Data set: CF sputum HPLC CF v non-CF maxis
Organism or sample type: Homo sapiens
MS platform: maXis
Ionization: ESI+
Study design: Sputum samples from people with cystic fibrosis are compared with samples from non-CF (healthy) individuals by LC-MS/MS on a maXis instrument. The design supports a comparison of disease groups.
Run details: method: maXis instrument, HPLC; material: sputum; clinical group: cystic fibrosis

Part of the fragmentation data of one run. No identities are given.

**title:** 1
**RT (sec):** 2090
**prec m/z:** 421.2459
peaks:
	'120.9668','69'
	'141.0897','105'
	'146.9819','999'
	'147.9854','61'
	'164.9906','54'
	'203.0444','294'
	'221.0565','904'
	'241.1804','59'
	'321.1439','997'
	'322.1465','177'
$$$$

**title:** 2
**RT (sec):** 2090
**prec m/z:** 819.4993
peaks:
	'184.0729','194'
	'185.0775','21'
	'321.1466','25'
	'419.1810','32'
	'421.2321','999'
	'422.2350','226'
	'423.2342','44'
$$$$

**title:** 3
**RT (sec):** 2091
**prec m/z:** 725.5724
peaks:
	'184.0735','351'
	'203.1787','134'
	'280.2715','93'
	'361.2731','999'
	'362.2783','207'
	'364.2604','264'
	'542.4864','150'
	'666.4875','215'
	'667.4821','181'
	'723.4849','132'
$$$$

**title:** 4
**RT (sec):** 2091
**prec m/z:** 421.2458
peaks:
	'141.0882','70'
	'146.9814','999'
	'203.0449','210'
	'221.0551','514'
	'222.0594','62'
	'241.1788','39'
	'321.1438','814'
	'322.1466','87'
	'323.1523','38'
	'419.1888','46'
$$$$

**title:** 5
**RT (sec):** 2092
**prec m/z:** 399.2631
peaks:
	'98.9841','999'
	'101.0969','471'
	'119.0905','377'
	'133.0983','377'
	'143.0117','754'
	'159.9989','490'
	'184.0736','603'
	'185.0703','415'
	'199.0745','735'
	'296.2979','434'
$$$$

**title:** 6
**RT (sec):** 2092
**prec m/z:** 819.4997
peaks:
	'184.0728','117'
	'321.1437','24'
	'419.1814','38'
	'421.2333','999'
	'422.2365','207'
	'423.2337','42'
$$$$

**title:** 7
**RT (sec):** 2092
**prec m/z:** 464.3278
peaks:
	'98.9846','161'
	'121.0992','134'
	'146.9797','137'
	'185.1130','124'
	'265.0800','182'
	'292.2997','999'
	'310.3057','258'
	'311.3189','220'
	'365.1682','144'
	'390.2785','141'
$$$$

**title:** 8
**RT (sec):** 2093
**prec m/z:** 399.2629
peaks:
	'98.9831','999'
	'106.0660','303'
	'125.0031','480'
	'143.0107','569'
	'154.1192','341'
	'184.0710','468'
	'199.0773','594'
	'259.1595','316'
	'338.4050','354'
	'399.2642','392'
$$$$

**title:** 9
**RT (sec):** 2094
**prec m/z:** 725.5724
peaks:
	'133.0852','236'
	'184.0731','131'
	'204.1809','116'
	'269.2281','110'
	'361.2729','999'
	'362.2766','303'
	'364.2619','225'
	'542.4869','185'
	'666.4841','268'
	'667.4838','211'
$$$$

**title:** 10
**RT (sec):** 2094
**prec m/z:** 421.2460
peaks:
	'120.9669','36'
	'141.0884','83'
	'146.9821','999'
	'203.0447','210'
	'221.0552','593'
	'222.0597','58'
	'241.1801','36'
	'277.1166','32'
	'321.1445','763'
	'322.1464','144'
$$$$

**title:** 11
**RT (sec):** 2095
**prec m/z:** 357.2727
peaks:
	'131.0887','739'
	'184.0724','739'
	'185.1325','869'
	'239.1810','608'
	'250.2471','999'
	'256.2106','912'
	'296.2944','999'
$$$$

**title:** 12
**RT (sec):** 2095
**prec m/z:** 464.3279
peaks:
	'125.0004','106'
	'155.0099','132'
	'199.0749','119'
	'221.0581','100'
	'265.0775','106'
	'292.2992','999'
	'293.3022','206'
	'310.3120','320'
	'365.1686','185'
	'390.2725','153'
$$$$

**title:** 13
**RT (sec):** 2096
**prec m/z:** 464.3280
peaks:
	'146.9813','99'
	'155.0091','126'
	'265.0806','86'
	'292.2984','999'
	'293.3029','346'
	'310.3118','279'
	'321.1408','86'
	'365.1689','195'
	'390.2748','131'
	'446.3045','88'
$$$$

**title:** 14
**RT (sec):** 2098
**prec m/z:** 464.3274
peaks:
	'155.0127','139'
	'182.1984','142'
	'185.1161','233'
	'265.0810','139'
	'292.2984','999'
	'293.3045','554'
	'310.3123','401'
	'311.3104','124'
	'365.1685','379'
	'366.1670','153'
$$$$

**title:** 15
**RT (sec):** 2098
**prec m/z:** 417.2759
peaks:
	'141.0912','80'
	'146.9831','389'
	'161.0922','59'
	'203.0431','353'
	'221.0544','337'
	'241.1767','55'
	'289.1703','80'
	'321.1432','999'
	'415.2650','55'
	'415.3116','59'
$$$$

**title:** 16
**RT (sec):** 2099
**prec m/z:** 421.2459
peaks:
	'120.9649','54'
	'141.0880','97'
	'146.9822','999'
	'147.9859','37'
	'164.9916','29'
	'203.0445','194'
	'221.0548','675'
	'222.0585','54'
	'321.1436','826'
	'322.1463','82'
$$$$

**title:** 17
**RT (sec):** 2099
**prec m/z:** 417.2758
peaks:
	'146.9821','314'
	'155.0064','42'
	'166.0861','37'
	'203.0425','264'
	'221.0512','203'
	'291.2123','39'
	'321.1434','999'
	'333.1820','55'
	'377.2087','44'
	'415.2103','78'
$$$$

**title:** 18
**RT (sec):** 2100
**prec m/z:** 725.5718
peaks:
	'131.0830','152'
	'133.0884','144'
	'184.0729','332'
	'279.2675','162'
	'361.2733','999'
	'362.2788','357'
	'584.5056','128'
	'666.4843','213'
	'667.4861','132'
	'723.4904','142'
$$$$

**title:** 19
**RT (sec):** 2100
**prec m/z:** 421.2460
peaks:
	'120.9659','35'
	'141.0886','88'
	'146.9816','999'
	'147.9854','32'
	'203.0438','199'
	'221.0554','411'
	'222.0584','30'
	'321.1435','741'
	'322.1468','120'
	'419.1812','36'
$$$$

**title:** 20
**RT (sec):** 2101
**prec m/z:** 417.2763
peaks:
	'133.0867','69'
	'141.0888','88'
	'146.9812','440'
	'203.0427','94'
	'221.0528','204'
	'241.1725','69'
	'247.0681','71'
	'321.1445','999'
	'333.1805','65'
	'415.2945','157'
$$$$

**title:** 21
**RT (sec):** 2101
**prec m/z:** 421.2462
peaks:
	'141.0883','81'
	'146.9818','999'
	'164.9904','49'
	'203.0441','224'
	'221.0552','662'
	'222.0594','59'
	'241.1768','40'
	'321.1443','799'
	'322.1469','112'
	'419.1804','61'
$$$$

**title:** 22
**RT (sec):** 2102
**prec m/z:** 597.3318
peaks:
	'62.9213','343'
	'104.1074','999'
	'160.1021','390'
	'226.9472','343'
	'227.1313','359'
	'249.1726','359'
	'263.1013','343'
	'287.2295','390'
	'383.3180','343'
	'595.3824','905'
$$$$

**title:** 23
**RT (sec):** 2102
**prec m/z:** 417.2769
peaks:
	'119.0866','49'
	'146.9805','273'
	'203.0461','136'
	'221.0549','270'
	'265.0754','51'
	'320.2410','39'
	'321.1436','999'
	'377.2119','44'
	'380.7455','40'
	'415.3023','72'
$$$$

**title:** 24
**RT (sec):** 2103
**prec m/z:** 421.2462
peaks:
	'141.0883','140'
	'146.9825','999'
	'147.9849','39'
	'203.0440','200'
	'221.0551','574'
	'222.0565','57'
	'247.0699','37'
	'321.1444','755'
	'322.1473','145'
	'419.1845','79'
$$$$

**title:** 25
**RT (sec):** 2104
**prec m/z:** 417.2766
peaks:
	'119.0849','124'
	'133.0888','105'
	'146.9814','299'
	'177.1088','82'
	'203.0444','108'
	'221.0581','143'
	'321.1438','999'
	'377.2060','41'
	'415.2067','49'
	'415.2981','97'
$$$$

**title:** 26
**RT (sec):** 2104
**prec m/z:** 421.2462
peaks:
	'120.9645','44'
	'141.0882','142'
	'146.9816','999'
	'203.0451','249'
	'221.0545','660'
	'222.0573','75'
	'247.0706','44'
	'321.1440','901'
	'322.1458','94'
	'419.1876','43'
$$$$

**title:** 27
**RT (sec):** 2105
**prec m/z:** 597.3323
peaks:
	'104.1069','213'
	'184.0701','370'
	'207.0907','250'
	'220.1388','222'
	'226.9501','509'
	'387.2868','222'
	'425.8191','231'
	'427.3343','250'
	'435.1878','435'
	'595.3820','999'
$$$$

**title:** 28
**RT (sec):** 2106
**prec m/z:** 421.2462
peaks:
	'120.9654','62'
	'141.0893','58'
	'146.9822','999'
	'147.9846','29'
	'203.0443','180'
	'221.0547','601'
	'222.0580','50'
	'321.1437','861'
	'322.1473','143'
	'419.1823','54'
$$$$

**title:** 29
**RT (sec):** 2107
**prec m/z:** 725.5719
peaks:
	'184.0743','165'
	'203.1754','140'
	'279.2668','214'
	'361.2740','999'
	'362.2777','256'
	'364.2574','418'
	'542.4869','389'
	'666.4849','318'
	'668.4999','142'
	'723.4908','200'
$$$$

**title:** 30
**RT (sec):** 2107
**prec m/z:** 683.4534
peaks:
	'175.0933','694'
	'177.1119','694'
	'179.1814','749'
	'226.9527','943'
	'288.2870','999'
	'355.2915','694'
	'421.2325','860'
	'679.4681','971'
	'680.4628','943'
	'681.4526','777'
$$$$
